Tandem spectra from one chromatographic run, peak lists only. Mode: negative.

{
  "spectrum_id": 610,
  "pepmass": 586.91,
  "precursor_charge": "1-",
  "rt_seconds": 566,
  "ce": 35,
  "mz_array": [426.91,472.97,540.19,540.94],
  "intensity_array": [5,5,9,100]
}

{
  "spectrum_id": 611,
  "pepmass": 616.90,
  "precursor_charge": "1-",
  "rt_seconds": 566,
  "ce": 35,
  "mz_array": [272.95,274.03,386.99,387.97,388.97,500.85,501.86,502.96],
  "intensity_array": [8,5,17,13,14,52,100,98]
}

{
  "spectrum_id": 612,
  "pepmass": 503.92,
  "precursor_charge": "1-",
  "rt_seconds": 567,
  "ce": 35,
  "mz_array": [272.99,274.00,274.98,276.03,387.00,388.01,388.97,389.99],
  "intensity_array": [28,16,31,6,26,26,100,32]
}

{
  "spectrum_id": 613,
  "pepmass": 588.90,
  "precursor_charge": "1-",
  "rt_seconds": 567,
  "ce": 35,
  "mz_array": [541.82,542.82],
  "intensity_array": [49,100]
}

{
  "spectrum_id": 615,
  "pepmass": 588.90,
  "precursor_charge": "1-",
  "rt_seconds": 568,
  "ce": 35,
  "mz_array": [428.98,541.82,542.80],
  "intensity_array": [4,95,100]
}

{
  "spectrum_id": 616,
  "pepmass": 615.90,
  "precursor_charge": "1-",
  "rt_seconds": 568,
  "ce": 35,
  "mz_array": [272.96,386.96,388.07,500.89,501.86],
  "intensity_array": [7,16,7,100,52]
}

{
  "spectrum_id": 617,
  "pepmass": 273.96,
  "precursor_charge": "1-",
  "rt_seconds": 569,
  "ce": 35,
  "mz_array": [114.90,158.93,159.92,228.93,229.93],
  "intensity_array": [5,100,36,20,17]
}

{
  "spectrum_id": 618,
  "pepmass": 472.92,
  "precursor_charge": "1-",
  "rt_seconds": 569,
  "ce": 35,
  "mz_array": [426.98],
  "intensity_array": [100]
}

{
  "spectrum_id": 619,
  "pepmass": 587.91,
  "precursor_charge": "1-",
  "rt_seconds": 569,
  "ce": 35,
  "mz_array": [540.84,541.82],
  "intensity_array": [100,77]
}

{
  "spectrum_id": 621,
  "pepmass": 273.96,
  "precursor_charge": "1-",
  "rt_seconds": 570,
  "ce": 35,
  "mz_array": [115.00,158.88,159.96,228.88,229.94],
  "intensity_array": [5,100,44,16,22]
}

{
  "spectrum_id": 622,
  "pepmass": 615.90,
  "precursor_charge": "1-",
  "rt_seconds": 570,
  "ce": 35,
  "mz_array": [273.00,386.97,387.97,500.87,501.85],
  "intensity_array": [7,17,6,100,55]
}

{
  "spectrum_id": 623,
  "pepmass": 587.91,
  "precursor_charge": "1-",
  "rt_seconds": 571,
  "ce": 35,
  "mz_array": [540.83,541.81],
  "intensity_array": [100,62]
}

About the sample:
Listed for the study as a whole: food metagenome, blank sample
Mass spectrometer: LTQ-FT (Thermo Fisher Scientific)
Sample: organism: food metagenome; food: Bread
Project: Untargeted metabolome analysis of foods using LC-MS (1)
